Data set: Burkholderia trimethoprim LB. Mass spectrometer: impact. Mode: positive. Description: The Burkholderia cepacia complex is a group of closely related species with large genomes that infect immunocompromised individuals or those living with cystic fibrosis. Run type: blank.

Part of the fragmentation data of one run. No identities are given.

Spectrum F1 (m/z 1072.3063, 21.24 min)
355.070	100
371.102	30
356.070	29
299.061	24
359.028	24
1072.309	22
223.064	19
281.052	19
341.017	16
429.088	16
445.120	15
357.068	15
372.102	11
73.046	10

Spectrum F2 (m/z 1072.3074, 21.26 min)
355.070	100
371.100	32
341.018	26
359.029	25
1072.304	25
356.070	24
429.088	23
299.062	22
223.064	20
281.051	17
445.119	14
73.047	13
149.045	11
357.068	10

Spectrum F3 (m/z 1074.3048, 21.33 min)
355.071	100
371.102	32
359.029	26
1074.309	25
356.070	25
341.017	24
281.052	24
299.063	22
357.070	22
429.091	19
223.064	19
1072.310	16
372.102	15
73.047	14

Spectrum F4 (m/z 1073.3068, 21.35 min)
355.070	100
356.071	32
371.101	30
359.027	28
341.017	20
299.062	20
1073.308	20
281.051	17
223.063	16
445.120	15
429.089	15
357.066	14
147.065	10
73.046	9

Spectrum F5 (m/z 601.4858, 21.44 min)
179.001	100
601.487	60
194.996	59
164.985	52
180.980	39
197.012	33
213.006	25
229.001	22
210.992	19
180.001	19
198.992	15
196.975	14
214.987	10
165.985	9

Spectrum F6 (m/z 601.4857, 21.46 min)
179.001	100
601.485	71
194.996	60
164.985	48
180.980	36
197.012	35
213.007	25
229.001	21
210.990	20
180.001	14
198.991	14
196.975	14
214.986	13
195.997	9

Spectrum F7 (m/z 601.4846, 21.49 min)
179.001	100
601.486	72
194.996	59
164.985	51
197.012	36
180.980	34
213.006	27
229.002	24
196.975	17
210.991	16
180.001	15
198.992	15
214.986	14
195.996	10

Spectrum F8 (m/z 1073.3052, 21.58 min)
355.069	100
371.102	31
356.070	28
359.028	27
299.062	25
341.017	24
223.062	21
281.050	20
1073.302	19
429.090	18
357.068	17
285.009	16
73.047	13
445.120	10

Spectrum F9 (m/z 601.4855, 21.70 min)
179.001	100
601.485	86
164.985	58
194.996	57
197.011	33
180.980	32
229.001	25
213.007	24
210.991	22
180.001	19
198.990	17
196.975	17
214.986	16
195.997	11

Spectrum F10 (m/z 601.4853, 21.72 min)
179.001	100
601.486	63
194.996	51
164.985	42
197.012	36
180.980	32
229.002	23
180.001	20
213.006	20
210.991	19
198.992	10
214.985	10
195.996	9
196.975	8

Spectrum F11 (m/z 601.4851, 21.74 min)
179.001	100
601.486	69
194.996	66
164.985	43
180.980	37
197.012	33
213.006	31
229.001	23
180.001	20
210.991	18
195.996	14
198.991	13
196.975	12
214.986	10

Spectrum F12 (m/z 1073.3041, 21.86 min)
355.070	100
356.070	40
371.101	33
359.029	28
299.062	25
341.018	23
1073.308	22
223.064	21
357.069	20
281.051	19
429.088	16
73.047	16
445.120	14
285.010	13

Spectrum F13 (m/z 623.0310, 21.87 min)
540.006	100
623.035	87
477.989	50
393.971	48
455.984	39
121.013	35

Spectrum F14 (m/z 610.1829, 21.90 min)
355.070	100
73.047	88
610.183	70
221.084	62
285.010	48
266.999	47
239.095	42
299.062	42
147.065	41
149.045	40
281.051	39
356.070	30
400.985	18
357.069	16

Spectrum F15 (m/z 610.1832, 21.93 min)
355.069	100
73.047	81
610.183	69
221.084	58
266.999	50
281.051	47
285.010	47
147.065	39
299.061	38
149.045	37
356.071	33
239.095	31
357.067	14
400.985	14

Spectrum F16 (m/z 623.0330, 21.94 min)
623.031	100
540.007	79
137.009	40
121.013	36

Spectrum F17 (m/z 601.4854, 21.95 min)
179.001	100
601.486	69
194.996	67
164.985	50
180.980	33
197.011	31
229.001	24
213.006	24
210.991	20
198.991	17
180.001	16
196.976	14
214.986	13
195.996	12

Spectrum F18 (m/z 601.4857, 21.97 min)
179.001	100
194.995	66
601.485	63
164.985	50
180.980	37
197.012	32
229.002	21
213.007	21
180.001	18
210.991	15
198.991	13
214.986	12
196.975	12
195.996	10

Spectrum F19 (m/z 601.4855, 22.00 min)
179.001	100
601.485	58
194.996	54
164.985	46
180.980	34
197.011	32
213.006	26
210.991	22
229.002	20
196.976	17
180.002	16
198.991	14
214.986	12
195.996	9

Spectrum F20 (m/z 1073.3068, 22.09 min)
355.070	100
371.100	34
359.028	31
281.051	30
356.070	29
299.061	29
1073.308	27
445.121	18
429.090	18
341.017	17
223.063	17
357.068	15
73.046	14
266.999	11

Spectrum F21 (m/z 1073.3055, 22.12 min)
355.070	100
371.101	37
359.029	32
356.071	30
299.061	25
1073.303	23
341.018	21
429.090	18
281.050	17
223.063	17
445.120	15
357.067	14
73.047	12
372.101	11

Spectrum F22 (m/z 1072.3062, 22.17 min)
355.070	100
371.101	33
1072.304	27
356.070	27
299.061	23
281.051	21
359.028	21
341.018	21
429.090	20
223.063	14
73.046	12
357.069	12
445.120	12
266.998	10

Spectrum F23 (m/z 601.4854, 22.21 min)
179.001	100
601.486	61
194.995	59
164.985	44
180.980	37
197.011	32
213.007	24
229.001	22
210.990	19
180.001	15
196.975	15
198.991	11
214.986	11
195.996	8

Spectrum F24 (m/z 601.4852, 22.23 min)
179.001	100
601.484	80
194.995	67
164.985	52
197.011	44
180.980	37
229.001	28
210.991	25
213.007	25
180.001	17
214.986	15
198.990	15
195.997	14
196.976	12

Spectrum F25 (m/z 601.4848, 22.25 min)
179.001	100
601.485	63
194.996	56
164.985	47
180.980	34
197.011	33
229.001	22
180.001	19
213.007	19
210.990	15
214.987	12
198.990	12
196.975	12
195.996	9

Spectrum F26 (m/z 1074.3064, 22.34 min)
355.070	100
371.101	43
356.071	38
359.029	30
1074.308	28
341.018	27
299.062	25
357.068	25
1072.303	23
429.088	22
281.051	22
223.063	21
372.103	17
73.046	16

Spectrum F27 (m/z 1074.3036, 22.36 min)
355.070	100
371.101	41
356.072	33
299.063	26
359.029	25
281.051	25
1074.304	24
357.068	24
1072.305	22
341.018	21
429.089	19
445.121	17
223.064	16
372.102	14

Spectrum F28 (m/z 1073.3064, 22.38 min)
355.070	100
356.071	32
371.101	28
281.051	23
359.028	22
341.018	21
299.061	20
223.063	19
1073.308	18
429.089	16
73.047	14
357.067	14
285.009	12
445.119	10

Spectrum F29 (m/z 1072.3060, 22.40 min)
355.070	100
371.101	27
356.070	26
299.061	23
341.019	22
281.051	22
359.028	21
429.089	17
1072.310	17
357.068	15
223.063	15
73.047	13
285.009	12
149.045	11

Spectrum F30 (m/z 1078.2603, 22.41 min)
1078.263	100
355.072	27
357.069	17
356.071	16
1076.310	13
1075.301	12
358.069	11
341.016	8
373.099	8
223.063	8
371.103	8
372.102	7
359.030	7
299.062	6

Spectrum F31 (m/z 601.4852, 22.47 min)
179.001	100
601.485	69
194.996	63
164.985	42
180.980	40
197.011	33
229.002	26
213.006	24
210.991	23
180.001	20
198.991	16
196.975	14
214.985	13
195.996	10

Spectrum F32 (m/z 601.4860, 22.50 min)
179.001	100
601.486	68
194.996	52
164.985	45
180.980	36
197.011	35
213.006	27
229.001	22
210.991	21
180.002	20
198.991	16
196.975	12
214.987	12
195.997	9

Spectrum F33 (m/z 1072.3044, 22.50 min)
355.070	100
371.101	34
356.071	34
1072.308	30
299.063	29
359.029	28
223.064	23
341.019	22
429.089	19
281.051	17
285.010	16
73.047	16
445.120	15
357.068	12

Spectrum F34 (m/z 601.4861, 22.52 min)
179.001	100
601.485	72
194.996	65
164.985	50
180.981	42
197.011	34
213.006	26
229.002	22
196.975	18
198.991	17
180.001	16
210.991	16
214.986	13
195.995	13

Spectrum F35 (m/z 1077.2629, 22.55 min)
1077.263	100
355.070	33
356.070	28
357.068	21
371.101	17
1075.308	15
1074.306	13
372.101	12
359.028	11
343.015	10
299.061	10
373.100	9
358.069	9
341.019	9

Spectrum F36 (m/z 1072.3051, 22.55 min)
355.070	100
371.101	39
356.071	28
281.052	27
341.018	25
359.029	24
1072.305	24
299.061	23
223.064	22
429.087	17
372.101	15
357.069	14
266.999	13
285.010	13

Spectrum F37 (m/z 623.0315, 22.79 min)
623.032	100
540.007	79
477.990	43
393.970	30
413.979	26
331.953	25

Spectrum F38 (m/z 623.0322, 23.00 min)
623.031	100
540.008	71
477.990	38
393.971	30
455.988	29
331.953	24
413.978	23
475.992	22
558.017	21
125.991	17
415.972	15
351.960	15

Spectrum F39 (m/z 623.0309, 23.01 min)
623.031	100
540.007	69
393.970	47
477.991	46
331.954	29
455.986	29
558.017	26
413.979	26
351.961	26
475.995	23
415.972	21
269.938	18
289.944	17
541.009	13

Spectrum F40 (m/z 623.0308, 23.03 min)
540.007	100
623.032	62
393.971	46
475.993	42
477.989	41
558.017	36
415.974	33
331.954	30
455.986	29
413.977	24
351.961	22
287.946	17
125.991	16
289.944	16

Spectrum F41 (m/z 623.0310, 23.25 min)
623.031	100
540.006	92
393.971	55
477.991	52
475.995	41
558.019	33
413.976	29
455.986	29
331.954	29
415.974	25
351.960	21
289.944	19
290.927	17
353.955	14

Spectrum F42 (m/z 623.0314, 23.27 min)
623.031	100
540.006	94
393.970	49
477.988	47
455.988	36
475.994	32
558.015	32
413.977	31
331.953	24
351.961	22
415.972	20
289.943	20
291.937	18
287.947	16

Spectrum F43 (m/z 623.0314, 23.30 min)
623.031	100
540.006	86
393.971	55
477.990	51
475.994	37
331.953	36
455.987	34
413.977	34
558.018	30
415.974	30
351.958	21
289.944	17
269.937	16
291.937	14

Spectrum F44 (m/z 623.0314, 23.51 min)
623.031	100
540.006	73
477.989	46
558.016	39
393.970	35
331.955	29
415.973	26
475.994	23
413.976	23
455.987	22
289.945	16
290.927	13
351.959	13
291.940	12

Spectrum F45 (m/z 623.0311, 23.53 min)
623.030	100
540.006	91
477.989	49
393.972	48
558.019	44
455.987	35
331.956	34
475.994	30
413.976	28
415.972	22
351.961	22
289.943	16

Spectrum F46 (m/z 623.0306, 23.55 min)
623.031	100
540.006	98
477.990	50
393.972	48
475.994	48
331.953	42
413.978	37
558.015	36
415.972	35
289.942	32
455.987	31
125.991	28
291.937	23
351.961	21

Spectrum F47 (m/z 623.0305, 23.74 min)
540.007	100
623.030	97
477.990	43
558.019	41
393.973	41
475.994	40
413.977	35
415.971	33
331.956	29
455.987	27
289.944	24
269.937	22

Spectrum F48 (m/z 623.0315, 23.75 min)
623.031	100
540.007	78
477.990	47
393.969	43
413.978	37
558.020	34
455.987	30
351.961	22
331.954	19

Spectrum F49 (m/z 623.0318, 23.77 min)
540.007	100
623.032	99
455.986	65
477.989	61
393.972	54
558.014	49
475.995	37
415.974	33
331.956	33

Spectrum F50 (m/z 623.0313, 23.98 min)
623.032	100
540.007	64
558.017	45
393.970	42
475.993	35
477.988	29
455.987	29
413.980	28
415.973	27
289.944	24
351.959	22

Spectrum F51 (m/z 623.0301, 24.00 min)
623.031	100
540.004	79
393.970	53
477.989	47
289.942	39
475.991	35
455.988	32
415.972	27
351.959	25
331.954	23
125.991	21

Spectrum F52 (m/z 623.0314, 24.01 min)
540.006	100
623.032	89
477.989	71
393.970	63
475.996	47
413.977	37
455.990	37
